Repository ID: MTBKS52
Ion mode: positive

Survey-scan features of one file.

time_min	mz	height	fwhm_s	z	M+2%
15.49	549.529	6.5e1	5	-	-
15.49	146.989	3.1e1	5	-	-
15.50	608.618	1.1e2	16	-	-
15.50	512.525	9.0e1	4	-	-
15.50	560.529	8.9e1	5	-	-
15.50	662.658	7.3e1	6	-	-
15.50	635.633	6.5e1	4	-	-
15.50	688.671	5.2e1	6	-	-
15.51	522.497	1.1e2	9	-	-
15.51	334.315	9.0e1	4	-	-
15.51	652.676	6.2e1	5	-	-
15.51	633.630	4.9e1	5	-	-
15.51	670.634	4.9e1	4	-	-
15.52	604.585	1.2e2	9	-	-
15.52	493.477	2.3e1	5	-	-
15.53	568.589	9.8e1	3	-	-
15.53	558.515	6.2e1	3	-	-
15.53	598.623	4.2e1	4	-	-
15.53	442.443	2.2e1	3	-	-
15.53	715.692	2.0e1	5	-	-
15.53	113.515	1.3e1	5	-	-
15.54	582.591	1.0e2	9	-	-
15.54	602.578	8.7e1	6	-	-
15.54	520.487	8.2e1	4	-	-
15.54	587.552	4.1e1	9	-	-
15.54	103.960	1.9e1	4	-	-
15.54	167.994	1.4e1	7	-	-
15.54	101.967	1.3e1	7	-	-
15.55	534.515	9.1e1	9	-	-
15.55	609.611	7.6e1	5	-	-
15.55	591.568	7.2e1	4	-	-
15.55	593.586	7.1e1	5	-	-
15.55	700.677	5.2e1	4	-	-
15.55	698.642	3.7e1	6	-	-
15.55	226.957	3.2e1	5	-	-
15.55	679.693	2.0e1	3	-	-
15.55	443.358	1.6e1	5	-	-
15.56	522.510	1.2e2	3	-	-
15.56	551.534	8.3e1	4	-	-
15.56	101.072	8.0e1	12	-	-
15.56	688.685	5.9e1	3	-	-
15.56	555.550	5.3e1	4	-	-
15.56	603.550	5.2e1	5	-	-
15.56	518.477	4.9e1	6	1	-
15.56	675.691	4.5e1	5	-	-
15.56	626.585	4.4e1	5	-	-
15.56	500.509	3.7e1	6	-	-
15.56	466.444	3.6e1	3	-	-
15.57	143.963	1.1e2	4	-	-
15.57	630.603	8.1e1	3	-	-
15.57	494.471	6.2e1	10	-	-
15.57	549.513	5.5e1	4	-	-
15.57	674.671	5.4e1	3	-	-
15.57	468.457	3.8e1	8	-	-
15.57	115.972	3.4e1	7	-	-
15.57	117.961	1.5e1	5	-	-
15.58	632.618	1.0e2	12	-	-
15.58	140.999	9.2e1	26	-	-
15.58	498.505	8.0e1	27	-	-
15.58	619.592	6.0e1	4	-	-
15.58	706.719	4.1e1	4	-	-
15.58	587.535	3.9e1	3	-	-
15.58	243.889	3.7e1	4	-	-
15.58	427.275	1.6e1	7	-	-
15.58	616.583	8.5e1	8	-	-
15.58	567.576	7.5e1	7	-	-
15.58	595.587	7.2e1	4	-	-
15.59	223.997	6.5e1	3	-	-
15.59	555.572	6.1e1	3	-	-
15.59	556.583	5.2e1	4	-	-
15.59	101.510	3.2e1	12	-	-
15.59	760.755	1.5e1	4	-	-
15.60	339.347	8.7e1	6	-	-
15.60	384.354	8.1e1	4	-	-
15.60	511.508	6.2e1	16	-	-
15.60	482.482	5.6e1	5	-	-
15.60	142.992	4.6e1	5	-	-
15.60	137.969	2.6e1	3	-	-
15.60	100.962	2.0e1	4	-	-
15.61	508.493	7.6e1	3	-	-
15.61	674.665	6.6e1	3	-	-
15.61	525.527	6.0e1	4	-	-
15.61	692.720	5.2e1	6	-	-
15.62	602.565	9.4e1	10	-	-
15.62	182.972	7.9e1	10	-	-
15.63	636.650	9.5e1	5	-	-
15.63	630.598	9.4e1	5	-	-
15.63	642.596	6.1e1	9	-	-
15.63	649.644	5.5e1	7	-	-
15.63	677.682	4.2e1	9	-	-
15.64	540.547	1.2e2	3	-	-
15.64	634.624	1.2e2	12	-	-
15.64	534.509	1.1e2	11	-	-
15.64	553.558	8.6e1	10	-	-
15.64	593.578	6.7e1	3	-	-
15.64	243.893	3.3e1	4	-	-
15.64	492.468	4.3e1	4	-	-
15.64	709.721	2.4e1	8	-	-
15.65	143.966	1.1e2	16	-	-
15.65	522.510	1.1e2	19	-	-
15.65	560.524	9.1e1	7	-	-
15.65	658.629	6.7e1	9	-	-
15.65	629.590	3.7e1	5	-	-
15.65	521.498	3.6e1	6	-	-
15.66	624.637	9.8e1	14	-	-
15.66	627.591	3.2e1	5	-	-
15.66	497.495	3.2e1	12	-	-
15.66	720.740	2.9e1	3	-	-
15.67	618.601	1.2e2	12	-	-
15.67	574.532	1.1e2	4	-	-
15.67	638.651	9.5e1	9	-	-
15.67	514.543	4.9e1	8	-	-
15.67	557.614	1.9e1	4	-	-
15.68	468.462	4.2e1	6	-	-
15.68	645.600	3.7e1	6	-	-
15.68	695.739	3.0e1	3	-	-
15.68	103.960	2.5e1	3	-	-
15.68	719.731	2.5e1	5	-	-
15.69	144.984	7.0e1	5	-	-
15.69	547.494	3.2e1	3	-	-
15.69	100.956	1.5e1	2	-	-
15.69	565.546	8.0e1	4	-	-
15.69	607.611	7.6e1	3	-	-
15.69	623.634	6.6e1	7	-	-
15.69	504.457	3.6e1	9	-	-
15.69	726.685	3.5e1	2	-	-
15.69	146.985	3.2e1	8	-	-
15.70	496.490	8.0e1	5	-	-
15.70	617.590	7.7e1	7	-	-
15.70	539.548	7.6e1	10	-	-
15.70	658.638	7.4e1	5	-	-
15.70	651.676	4.5e1	4	-	-
15.70	145.961	4.2e1	12	-	-
15.70	701.696	2.5e1	5	-	-
15.70	110.023	1.9e1	5	-	-
15.71	522.503	1.2e2	7	-	-
15.71	632.623	1.1e2	4	-	-
15.71	602.573	1.1e2	8	1	-
15.71	609.610	6.5e1	8	-	-
15.72	610.628	1.1e2	11	-	-
15.72	508.488	8.6e1	7	1	-
15.72	509.488	3.5e1	4	-	-
15.72	584.501	3.4e1	2	-	-
15.72	671.612	2.7e1	4	-	-
15.72	464.441	1.6e1	4	-	-
15.72	245.884	1.1e1	4	-	-
15.73	662.669	9.0e1	7	-	-
15.73	512.522	8.5e1	9	-	-
15.73	144.987	8.4e1	44	-	-
15.73	611.646	5.4e1	3	-	-
15.73	586.529	5.4e1	4	-	-
15.73	691.680	3.5e1	5	-	-
15.73	599.503	3.0e1	5	-	-
15.73	739.711	2.2e1	6	-	-
15.74	660.656	9.1e1	3	-	-
15.74	678.700	7.4e1	7	-	-
15.74	186.989	6.0e1	10	-	-
15.74	110.017	1.7e1	4	-	-
15.75	143.963	9.7e1	7	-	-
15.75	676.671	8.0e1	8	-	-
15.75	706.734	5.4e1	6	-	-
15.75	684.643	4.3e1	4	-	-
15.75	559.499	3.4e1	7	-	-
15.75	588.565	1.1e2	5	-	-
15.75	574.539	1.1e2	5	-	-
15.75	680.677	5.0e1	6	-	-
15.75	570.471	2.2e1	3	-	-
15.76	674.657	8.7e1	6	-	-
15.76	671.633	3.6e1	3	-	-
15.76	507.472	3.1e1	5	-	-
15.76	726.692	2.7e1	6	-	-
15.77	660.644	1.0e2	9	-	-
15.77	579.573	9.7e1	12	-	-
15.77	614.566	7.9e1	8	-	-
15.77	672.647	7.4e1	11	-	-
15.77	589.544	6.5e1	7	-	-
15.77	113.018	4.8e1	7	-	-
15.77	694.756	3.3e1	6	-	-
15.78	614.573	8.8e1	11	-	-
15.78	586.539	8.1e1	8	-	-
15.78	546.511	7.2e1	5	-	-
15.78	617.581	7.1e1	4	-	-
15.78	226.962	3.2e1	5	-	-
15.78	485.507	2.8e1	7	-	-
15.78	284.923	2.1e1	6	-	-
15.79	574.533	1.1e2	6	-	-
15.79	520.494	8.6e1	14	1	-
15.79	505.256	7.4e1	4	-	-
15.79	569.592	6.7e1	6	-	-
15.79	535.511	5.0e1	6	-	-
15.79	542.568	4.6e1	4	-	-
15.80	619.596	8.0e1	4	-	-
15.80	112.519	5.8e1	7	-	-
15.80	643.602	5.1e1	5	-	-
15.80	687.631	3.3e1	4	-	-
15.80	486.483	2.3e1	4	-	-
15.80	510.505	1.2e2	13	-	-
15.80	567.573	9.3e1	6	-	-
15.80	498.511	6.7e1	5	-	-
15.80	642.608	6.3e1	4	-	-
15.80	146.984	3.9e1	4	-	-
15.80	466.443	3.2e1	6	-	-
15.80	101.508	3.1e1	7	-	-
15.81	702.691	5.5e1	4	-	-
15.81	484.485	5.1e1	7	-	-
15.82	621.616	9.4e1	8	-	-
15.82	652.662	8.5e1	6	1	-
15.82	605.590	8.4e1	4	-	-
15.82	628.587	7.3e1	9	-	-
15.82	539.539	7.0e1	7	-	-
15.83	662.657	9.6e1	7	-	-
15.83	523.503	5.5e1	5	-	-
15.83	716.710	3.6e1	8	-	-
15.84	565.560	9.0e1	4	-	-
15.85	610.632	1.0e2	3	-	-
15.85	689.669	4.2e1	3	-	-
15.85	101.513	1.8e1	8	-	-
15.86	526.529	1.1e2	4	-	-
15.86	595.598	8.4e1	10	-	-
15.86	506.480	6.1e1	10	-	-
15.86	555.571	6.8e1	4	-	-
15.87	690.683	7.0e1	5	1	-
15.87	140.995	5.7e1	7	-	-
15.87	720.734	4.0e1	8	-	-
15.87	601.616	2.6e1	4	-	-
15.87	741.724	1.9e1	3	-	-
15.88	596.605	1.2e2	8	-	-
15.88	574.540	1.0e2	3	-	-
15.88	593.597	9.2e1	4	-	-
15.88	637.633	7.7e1	3	-	-
15.88	692.713	6.9e1	10	-	-
15.88	541.556	5.6e1	5	-	-
15.88	659.619	5.2e1	5	-	-
15.88	500.519	3.6e1	3	-	-
15.89	548.525	1.2e2	7	1	-
15.89	496.487	7.7e1	4	-	-
15.89	678.696	7.6e1	4	-	-
15.89	718.713	5.1e1	5	-	-
15.89	673.641	4.7e1	9	-	-
15.90	628.588	8.0e1	5	-	-
15.90	143.968	7.4e1	3	-	-
15.90	656.612	7.0e1	9	-	-
15.90	563.538	6.8e1	6	-	-
15.90	535.503	4.9e1	7	-	-
15.90	507.479	3.3e1	4	-	-
15.90	243.892	3.2e1	5	-	-
15.90	470.474	3.0e1	4	-	-
15.91	560.521	9.4e1	5	-	-
15.91	146.985	4.4e1	5	-	-
15.91	112.520	4.4e1	6	-	-
15.91	492.467	4.0e1	8	-	-
15.91	101.014	1.7e1	5	-	-
15.91	662.659	1.2e2	4	-	-
15.91	664.662	8.7e1	6	-	-
15.91	677.669	5.8e1	7	-	-
15.91	601.530	4.3e1	7	-	-
15.92	537.519	6.1e1	13	-	-
15.92	186.987	4.0e1	4	-	-
15.92	679.681	3.8e1	5	-	-
15.92	450.399	2.3e1	6	-	-
15.93	609.612	7.6e1	5	-	-
15.93	600.554	7.3e1	4	-	-
15.93	226.957	4.5e1	5	-	-
15.93	114.017	1.6e1	7	-	-
15.93	100.956	1.2e1	3	-	-
15.94	588.546	1.1e2	4	-	-
15.94	498.511	7.5e1	7	-	-
15.94	603.579	7.1e1	6	-	-
15.94	494.467	6.1e1	6	-	-
15.94	436.395	2.7e1	6	-	-
15.95	526.536	1.0e2	10	-	-
15.95	676.676	9.4e1	15	-	-
15.95	659.636	5.9e1	5	-	-
15.95	647.632	5.6e1	8	-	-
15.95	141.981	5.1e1	4	-	-
15.95	112.518	4.0e1	12	-	-
15.95	794.757	1.5e1	5	-	-
15.95	755.729	1.4e1	3	-	-
15.96	649.648	7.4e1	6	-	-
15.96	617.576	6.3e1	4	-	-
15.96	625.626	4.9e1	4	-	-
15.96	456.461	2.3e1	7	-	-
15.96	464.419	1.8e1	3	-	-
15.97	667.617	3.3e1	4	-	-
15.97	339.287	3.2e1	4	-	-
15.97	664.688	9.3e1	5	-	-
15.97	691.693	3.6e1	3	-	-
15.97	383.281	2.3e1	4	-	-
15.98	644.609	9.0e1	4	-	-
15.98	508.491	8.4e1	13	-	-
15.98	642.608	7.3e1	4	-	-
15.98	694.696	6.1e1	3	-	-
15.98	687.648	4.7e1	5	-	-
15.98	598.509	3.5e1	4	-	-
15.98	145.959	3.4e1	5	-	-
15.99	496.497	7.5e1	6	-	-
15.99	586.538	5.9e1	6	-	-
15.99	521.486	4.6e1	10	-	-
15.99	142.991	2.5e1	8	-	-
16.00	605.584	1.0e2	9	-	-
16.00	512.521	9.3e1	10	-	-
16.00	539.542	6.2e1	6	-	-
16.00	742.722	3.4e1	5	-	-
16.00	450.393	2.2e1	3	-	-
16.01	228.202	5.9e1	3	-	-
16.01	572.519	5.8e1	5	-	-
16.01	484.487	5.7e1	6	-	-
16.02	567.572	9.5e1	11	-	-
16.02	565.564	8.4e1	6	-	-
16.02	631.610	7.5e1	4	-	-
16.02	651.653	6.8e1	7	-	-
16.02	573.507	4.9e1	6	-	-
16.02	518.467	4.0e1	5	-	-
16.02	560.526	9.3e1	11	-	-
16.02	642.593	9.1e1	5	-	-
16.02	681.372	8.2e1	3	-	-
16.02	690.682	7.2e1	5	-	-
16.02	528.551	4.5e1	3	-	-
16.02	726.693	3.2e1	6	-	-
16.02	721.760	2.1e1	5	-	-
16.03	596.606	1.2e2	12	-	-
16.03	332.301	1.2e2	3	-	-
16.03	588.555	1.1e2	2	-	-
16.03	630.593	1.0e2	14	-	-
16.03	144.989	9.4e1	7	-	-
16.03	534.516	8.9e1	4	-	-
16.03	658.628	8.8e1	13	-	-
16.03	674.644	7.0e1	5	-	-
16.03	675.669	5.5e1	5	-	-
16.03	601.539	4.0e1	3	-	-
16.03	265.969	3.0e1	5	-	-
16.04	616.589	1.1e2	10	-	-
16.04	563.534	6.9e1	7	-	-
16.04	677.679	5.8e1	3	-	-
16.04	559.497	4.2e1	4	-	-
16.04	495.455	2.3e1	4	-	-
16.04	136.028	2.3e1	6	-	-
16.05	624.632	1.0e2	8	-	-
16.05	546.507	7.5e1	11	-	-
16.05	641.599	7.2e1	4	-	-
16.05	637.638	6.9e1	8	-	-
16.05	647.618	6.6e1	5	-	-
16.05	659.639	6.1e1	4	-	-
16.05	430.916	3.9e1	4	-	-
16.05	497.485	3.1e1	3	-	-
16.06	646.630	1.1e2	11	-	-
16.06	662.664	1.1e2	8	-	-
16.06	643.605	6.1e1	5	-	-
16.06	146.989	4.4e1	6	-	-
16.07	548.528	1.1e2	10	-	-
16.07	579.574	8.9e1	6	-	-
16.07	583.591	7.7e1	6	-	-
16.07	519.470	4.0e1	5	-	-
16.07	313.243	2.9e1	4	-	-
16.07	441.335	2.4e1	4	-	-
16.07	170.106	1.4e1	4	-	-
16.08	524.520	1.2e2	12	1	-
16.08	716.698	5.3e1	6	-	-
16.08	746.721	3.0e1	4	-	-
16.08	660.647	1.1e2	10	-	-
16.09	595.609	1.0e2	6	-	-
16.09	684.663	5.3e1	4	-	-
16.09	528.525	5.2e1	5	-	-
16.09	730.708	4.0e1	6	-	-
16.09	509.496	3.8e1	6	-	-
16.09	705.680	3.5e1	4	-	-
16.10	621.610	9.8e1	9	-	-
16.10	691.667	5.0e1	7	-	-
16.10	527.248	3.7e1	4	-	-
16.11	575.530	7.2e1	9	-	-
16.11	551.545	6.7e1	8	-	-
16.11	584.609	4.8e1	4	-	-
16.11	518.466	3.8e1	2	-	-
16.11	774.801	1.9e1	5	-	-
16.12	540.555	1.2e2	12	-	-
16.12	614.563	8.7e1	6	-	-
16.12	678.685	8.6e1	6	-	-
16.12	577.557	7.8e1	8	-	-
16.12	553.564	7.6e1	4	-	-
16.12	601.543	5.9e1	6	-	-
16.12	186.988	3.1e1	6	-	-
16.13	588.561	1.1e2	9	-	-
16.13	690.689	7.5e1	4	-	-
16.13	470.485	3.7e1	4	-	-
16.13	223.991	2.6e1	4	-	-
16.13	624.645	1.1e2	6	1	-
16.13	492.447	3.7e1	4	-	-
16.13	407.336	3.1e1	5	-	-
16.13	112.523	2.5e1	10	-	-
16.14	630.607	1.1e2	4	-	-
16.14	756.708	2.5e1	6	-	-
16.15	653.658	5.3e1	4	-	-
16.15	679.712	3.9e1	4	-	-
16.16	650.664	1.2e2	31	-	-
16.16	637.645	8.3e1	4	-	-
16.16	643.593	4.9e1	4	-	-
16.16	547.497	4.3e1	4	-	-
16.17	136.024	2.7e1	12	-	-
16.17	501.398	1.9e1	5	-	-
16.18	662.656	1.2e2	9	-	-
